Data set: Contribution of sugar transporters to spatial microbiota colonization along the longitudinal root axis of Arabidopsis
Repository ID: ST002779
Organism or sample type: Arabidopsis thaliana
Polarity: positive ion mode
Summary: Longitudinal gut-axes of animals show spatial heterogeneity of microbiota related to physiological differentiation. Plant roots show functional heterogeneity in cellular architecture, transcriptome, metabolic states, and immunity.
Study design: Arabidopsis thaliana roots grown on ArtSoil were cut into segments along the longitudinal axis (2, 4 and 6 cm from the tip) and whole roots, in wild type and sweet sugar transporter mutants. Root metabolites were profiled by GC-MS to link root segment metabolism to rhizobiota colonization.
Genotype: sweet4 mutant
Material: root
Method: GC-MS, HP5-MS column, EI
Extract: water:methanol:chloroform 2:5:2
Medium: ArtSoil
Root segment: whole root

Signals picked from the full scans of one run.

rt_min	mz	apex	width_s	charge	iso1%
20.74	353.1	2.4e3	2	-	-
20.74	87.0	2.3e3	2	-	-
20.74	285.0	2.1e3	2	-	-
20.74	401.0	1.1e4	2	1	40
20.74	279.0	6.9e3	2	-	-
20.74	475.0	4.1e3	2	1	49
20.74	489.0	4.1e3	2	1	42
20.74	413.0	2.7e3	2	-	-
20.74	459.0	2.7e3	2	1	41
20.74	535.0	2.5e3	1	1	46
20.74	577.2	2.4e3	2	1	53
20.75	531.3	2.0e3	2	1	38
20.78	318.1	2.5e3	16	-	-
20.85	204.1	1.0e4	3	-	-
20.86	361.1	7.2e3	2	1	40
20.93	315.0	3.8e3	2	1	31
20.93	169.1	6.0e3	2	-	-
20.94	361.2	1.5e4	2	1	32
20.94	196.0	4.2e3	2	-	-
20.94	243.1	3.7e3	2	1	26
20.94	271.1	3.4e3	2	1	31
20.98	452.1	2.8e3	1	1	45
20.98	156.0	2.4e3	2	-	-
20.98	187.0	2.2e3	2	-	-
20.99	451.1	5.5e3	2	-	-
20.99	373.0	3.3e3	1	1	24
20.99	389.0	2.5e3	2	-	-
20.99	529.1	2.4e3	1	1	45
21.00	271.1	2.8e3	2	-	-
21.01	361.2	8.5e3	2	1	37
21.01	312.1	3.0e3	2	-	-
21.05	169.0	5.9e3	2	-	-
21.05	197.0	4.4e3	2	-	-
21.05	352.1	3.1e3	2	1	35
21.05	243.1	2.6e3	2	-	-
21.05	299.0	7.3e3	2	1	29
21.05	315.1	4.9e3	2	-	-
21.05	257.0	2.5e3	2	-	-
21.05	241.0	2.2e3	2	-	-
21.05	258.0	2.1e3	2	-	-
